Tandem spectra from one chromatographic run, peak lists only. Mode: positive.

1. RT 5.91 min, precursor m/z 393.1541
mz,intensity
201.0907,751
211.1121,711
229.1230,819
243.1019,716
271.1332,856
299.1280,999
317.1389,998
345.1350,716
363.1512,897
377.1602,837

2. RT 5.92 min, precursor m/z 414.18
mz,intensity
99.0442,999
301.1433,599
319.1180,646
333.1701,462
351.1443,541
361.1653,653
365.1232,533
379.1380,823
379.1763,799
397.1435,498

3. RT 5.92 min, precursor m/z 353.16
mz,intensity
89.0599,999
149.0236,627
187.1121,547
201.0911,514
215.1072,631
229.1232,590
257.1173,542
275.1281,695
335.1488,701
353.1594,915

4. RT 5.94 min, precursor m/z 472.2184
mz,intensity
117.0549,715
359.1493,999
377.1195,737
377.1649,701
387.1452,718
391.1810,751
405.1597,919
419.1714,804
423.1762,714
437.1862,944

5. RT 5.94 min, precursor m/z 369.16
mz,intensity
189.0907,569
203.1067,714
213.0916,699
231.1016,999
245.1172,970
259.0966,720
273.1122,977
277.1078,556
291.1229,975
319.1183,597

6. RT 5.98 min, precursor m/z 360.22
mz,intensity
99.0427,687
126.0221,356
238.2167,137
239.2202,429
256.2273,294
257.2307,999
265.1074,158
293.1024,126
311.1132,145
325.1293,143

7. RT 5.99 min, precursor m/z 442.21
mz,intensity
301.1434,598
329.1385,718
347.1125,558
347.1496,615
357.1342,535
361.1657,557
375.1448,659
389.1582,603
393.1602,539
407.1758,999

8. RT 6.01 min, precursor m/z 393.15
mz,intensity
129.0524,144
157.1016,60
187.0944,65
277.0682,133
315.1229,81
329.1398,65
361.1313,73
375.1408,69
375.1838,62
393.1530,999

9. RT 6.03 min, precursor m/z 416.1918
mz,intensity
99.0442,904
261.1123,604
289.1071,563
294.0977,555
303.1226,718
321.1335,999
335.1490,603
349.1281,719
367.1390,938
381.1543,877

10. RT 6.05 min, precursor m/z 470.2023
mz,intensity
315.1224,528
329.1387,505
343.1176,505
357.1332,763
375.1444,795
389.1588,672
403.1349,650
421.1489,795
435.1619,999
453.1762,554

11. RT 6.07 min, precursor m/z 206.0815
mz,intensity
117.0573,18
145.0524,215
146.0599,25
160.0757,10
162.0551,25
173.0474,213
188.1067,16
190.0503,9
191.0579,180
206.0815,999

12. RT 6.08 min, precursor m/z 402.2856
mz,intensity
99.0442,999
163.1485,835
247.0967,584
289.1052,710
307.1147,981
335.1097,738
335.1470,586
339.1414,728
353.1203,902
367.1360,884

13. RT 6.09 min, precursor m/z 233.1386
mz,intensity
79.0545,21
81.0701,39
95.0856,77
105.0700,92
123.0805,440
133.0649,65
151.0755,999
155.1067,28
183.1018,104

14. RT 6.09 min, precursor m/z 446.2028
mz,intensity
273.1122,627
291.1224,692
301.1071,629
319.1176,794
333.1330,923
351.1447,858
379.1389,999
393.1526,650
397.1525,771
411.1675,813

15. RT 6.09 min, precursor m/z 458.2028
mz,intensity
285.1125,587
303.1226,577
331.1180,545
345.1333,723
363.1440,810
373.1274,531
391.1384,999
405.1504,696
409.1495,840
423.1648,900

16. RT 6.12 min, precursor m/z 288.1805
mz,intensity
96.0809,299
111.0442,103
114.0915,999
129.0911,219
146.1177,104
206.1179,262
224.1285,417
228.1598,186
256.1545,400
288.1819,101

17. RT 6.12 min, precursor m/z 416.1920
mz,intensity
99.0442,641
261.1127,629
275.1282,631
289.1070,733
303.1227,796
321.1338,914
349.1288,997
363.1425,605
367.1392,865
381.1547,999

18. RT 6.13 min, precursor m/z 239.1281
mz,intensity
85.0286,836
95.0856,473
107.0857,523
125.0962,999
137.0963,882
161.0963,500
163.0755,407
179.1068,759
221.1175,753
239.1279,704

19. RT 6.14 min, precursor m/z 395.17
mz,intensity
89.0599,496
95.0856,428
109.1012,411
257.1174,331
271.1330,339
299.1276,296
317.1388,307
363.1549,393
377.1623,382
395.1744,999

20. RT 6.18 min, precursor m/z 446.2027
mz,intensity
231.1020,495
273.1125,507
301.1071,535
319.1180,623
333.1332,668
351.1440,833
361.1259,489
379.1382,999
397.1492,638
411.1664,568

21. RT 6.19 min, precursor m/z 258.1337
mz,intensity
107.0854,104
135.0802,300
139.0751,57
163.0752,999
167.0700,445
191.0700,271
209.0807,110
223.0963,540
227.0912,53
241.1067,310

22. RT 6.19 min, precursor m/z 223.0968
mz,intensity
79.0545,34
91.0542,51
105.0700,41
107.0856,581
135.0805,919
145.0649,34
147.0805,48
163.0755,999
191.0703,94
223.0964,28

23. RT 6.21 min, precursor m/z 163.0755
mz,intensity
79.0545,138
81.0337,46
91.0543,210
93.0700,32
105.0701,179
107.0857,999
109.0649,52
117.0700,48
135.0806,353
163.0756,123

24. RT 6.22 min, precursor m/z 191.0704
mz,intensity
91.0544,296
105.0700,153
107.0857,999
117.0700,181
119.0856,286
135.0806,884
145.0650,176
147.0805,236
163.0756,940
191.0701,362

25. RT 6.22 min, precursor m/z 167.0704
mz,intensity
84.9599,688
93.0700,731
95.0856,342
111.0442,265
111.0806,644
121.0649,705
123.0805,184
139.0755,999
149.0600,362
167.0705,367

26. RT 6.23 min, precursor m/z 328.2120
mz,intensity
88.0759,60
97.1013,67
125.0962,99
128.0707,115
130.0864,999
181.1224,86
250.1803,569
278.1750,95
293.1383,43
310.2012,576

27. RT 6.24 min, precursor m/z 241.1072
mz,intensity
107.0856,267
135.0804,541
139.0754,106
145.0649,25
147.0805,46
163.0755,999
167.0703,363
191.0703,178
209.0809,49
223.0967,129

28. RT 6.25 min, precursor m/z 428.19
mz,intensity
287.1280,660
315.1226,778
333.1335,972
347.1483,610
361.1281,975
365.1596,645
375.1415,598
379.1389,999
393.1512,998
411.1631,696

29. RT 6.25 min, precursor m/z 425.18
mz,intensity
227.1080,804
241.1228,793
269.1176,999
287.1282,984
301.1434,966
315.1231,804
329.1387,785
347.1494,861
365.1221,917
375.1455,731

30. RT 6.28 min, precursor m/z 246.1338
mz,intensity
137.0598,999
165.0547,28
183.0654,176
197.0810,331

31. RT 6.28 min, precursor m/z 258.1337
mz,intensity
107.0857,99
135.0806,282
139.0755,54
163.0757,999
167.0706,431
191.0705,267
209.0812,123
223.0970,588
227.0918,65
241.1074,363

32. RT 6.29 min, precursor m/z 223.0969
mz,intensity
93.0699,61
105.0700,64
107.0856,526
119.0857,65
135.0805,805
149.0961,95
163.0755,999
163.1117,75
191.0703,122
223.0964,62

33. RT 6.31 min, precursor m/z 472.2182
mz,intensity
89.0598,824
299.1275,735
327.1230,784
345.1340,854
359.1492,882
377.1618,898
387.1432,641
405.1579,999
423.1700,784
437.1855,963

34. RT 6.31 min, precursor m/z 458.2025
mz,intensity
285.1122,712
303.1228,640
313.1064,553
331.1178,675
345.1334,811
363.1442,879
391.1364,999
405.1492,569
409.1495,847
423.1645,935

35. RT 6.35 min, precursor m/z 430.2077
mz,intensity
303.1227,714
317.1383,637
321.1338,553
335.1123,502
335.1491,930
345.1334,514
363.1445,999
377.1592,502
381.1577,853
395.1734,896

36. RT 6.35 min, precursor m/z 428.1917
mz,intensity
143.0343,958
149.0234,630
301.1070,508
315.1221,508
333.1332,752
361.1282,674
365.1595,577
379.1375,839
393.1525,999
411.1617,500

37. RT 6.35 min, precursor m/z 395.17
mz,intensity
81.0701,652
89.0598,604
95.0856,915
109.1013,915
257.1172,604
271.1331,655
317.1391,674
363.1488,545
377.1577,630
395.1707,999

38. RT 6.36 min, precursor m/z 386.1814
mz,intensity
231.1024,520
245.1176,525
273.1126,592
291.1229,931
305.1382,584
319.1176,773
323.1495,554
337.1284,927
351.1440,999
369.1549,614

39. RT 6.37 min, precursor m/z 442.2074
mz,intensity
135.0806,627
287.1280,575
301.1431,629
315.1231,611
329.1387,687
347.1496,816
361.1653,690
375.1443,773
393.1581,824
407.1710,999

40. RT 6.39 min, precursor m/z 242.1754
mz,intensity
81.0701,175
95.0856,281
119.0856,203
161.1327,999
171.1170,240
179.1432,580
189.1276,388
207.1382,315
225.1487,170
242.1746,183

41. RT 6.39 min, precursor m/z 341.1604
mz,intensity
117.0548,227
133.1013,47
149.0236,999
203.1069,76
207.0655,269
231.1023,63
245.1171,53
263.1277,67
291.1230,52
323.1493,48

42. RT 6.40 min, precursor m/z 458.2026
mz,intensity
257.1175,551
285.1122,648
303.1230,597
313.1064,557
331.1180,664
345.1335,783
363.1442,816
391.1362,999
409.1479,797
423.1621,897

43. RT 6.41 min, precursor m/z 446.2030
mz,intensity
273.1122,632
291.1226,602
301.1069,685
319.1177,919
333.1334,799
337.1285,647
351.1443,913
379.1390,999
397.1516,806
411.1665,602

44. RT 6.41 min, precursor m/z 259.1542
mz,intensity
83.0857,156
97.1013,693
107.0857,284
125.0963,999
135.0806,198
153.0912,180
171.1019,116
189.1124,422
203.1279,394
259.1541,449

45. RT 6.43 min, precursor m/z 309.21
mz,intensity
145.1014,104
161.0965,96
175.1120,165
189.0914,139
193.1225,178
203.1067,117
217.0863,113
231.1019,141
263.0819,108
309.2061,999

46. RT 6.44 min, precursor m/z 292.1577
mz,intensity
83.0858,165
97.1014,641
107.0857,96
115.0578,999
125.0963,855
129.0734,121
157.0685,258
157.1227,334
275.1314,276
292.1561,126

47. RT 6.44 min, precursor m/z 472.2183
mz,intensity
327.1230,646
331.1543,614
345.1340,620
359.1497,800
377.1625,802
387.1421,606
405.1576,999
419.1679,720
423.1710,781
437.1861,909

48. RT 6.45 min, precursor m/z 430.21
mz,intensity
275.1278,643
285.1121,579
303.1225,732
317.1387,803
321.1330,595
335.1494,936
363.1444,999
377.1588,601
381.1555,934
395.1743,937

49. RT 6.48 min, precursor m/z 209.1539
mz,intensity
107.0857,254
121.1013,170
125.0963,546
133.1014,128
135.0806,258
149.0963,205
153.0912,172
173.1328,325
191.1433,999
209.1539,813

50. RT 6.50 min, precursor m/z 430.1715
mz,intensity
113.0235,360
149.0236,503
171.0655,999
189.0760,646
207.0655,275
265.1070,71
317.1387,42
335.1490,43
363.1440,54
381.1574,47

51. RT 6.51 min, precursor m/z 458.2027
mz,intensity
285.1121,672
303.1220,696
317.1383,554
331.1177,644
345.1333,670
363.1443,999
391.1368,936
409.1479,967
423.1614,924
447.3485,522

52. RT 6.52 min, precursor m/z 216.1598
mz,intensity
81.0701,86
93.0700,86
97.1014,82
121.1013,383
138.1278,129
139.1119,363
149.0963,118
156.1386,104
166.1229,56
184.1335,999

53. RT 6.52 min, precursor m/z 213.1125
mz,intensity
93.0700,337
107.0856,435
117.0700,284
121.0649,390
135.0805,999
153.0911,581
163.0755,909
169.0861,199
181.0861,575
199.0967,734

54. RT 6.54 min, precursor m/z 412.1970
mz,intensity
99.0443,513
299.1277,495
317.1384,734
331.1544,548
345.1338,680
349.1652,545
359.1487,472
363.1444,894
377.1595,999
395.1708,651

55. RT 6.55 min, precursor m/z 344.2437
mz,intensity
99.0441,468
109.1013,999
127.1118,321
158.1177,25
159.0653,50
285.1695,100
344.2435,668

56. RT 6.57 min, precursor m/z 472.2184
mz,intensity
285.1118,557
299.1273,662
317.1387,704
327.1227,530
345.1333,600
359.1494,759
377.1606,852
405.1552,904
423.1696,901
437.1831,999

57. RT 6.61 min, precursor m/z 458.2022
mz,intensity
285.1123,607
303.1224,601
313.1067,520
331.1180,794
345.1336,579
349.1281,571
363.1445,951
391.1357,924
409.1472,999
423.1608,954

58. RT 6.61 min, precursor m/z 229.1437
mz,intensity
81.0701,72
83.0857,49
95.0856,65
103.0390,51
109.1013,999
119.0856,113
137.0962,80
155.1067,134
173.1174,291
229.1436,470

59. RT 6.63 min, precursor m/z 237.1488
mz,intensity
121.0650,118
131.0858,149
149.0963,136
159.1170,221
163.0755,151
177.0913,236
177.1268,135
205.0862,115
219.1382,163
237.1484,999

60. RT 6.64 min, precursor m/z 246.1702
mz,intensity
97.0648,103
109.1013,417
119.0857,96
137.0599,166
137.0962,167
154.1228,999
197.1174,137
228.1595,270
229.1436,159
246.1694,468

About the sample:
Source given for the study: environmental samples
Instrument: Q Exactive
Run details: material: reef seawater dissolved organic matter (PPL extract); extract: solid-phase extraction (PPL); setting: coral reef, Moorea
Title: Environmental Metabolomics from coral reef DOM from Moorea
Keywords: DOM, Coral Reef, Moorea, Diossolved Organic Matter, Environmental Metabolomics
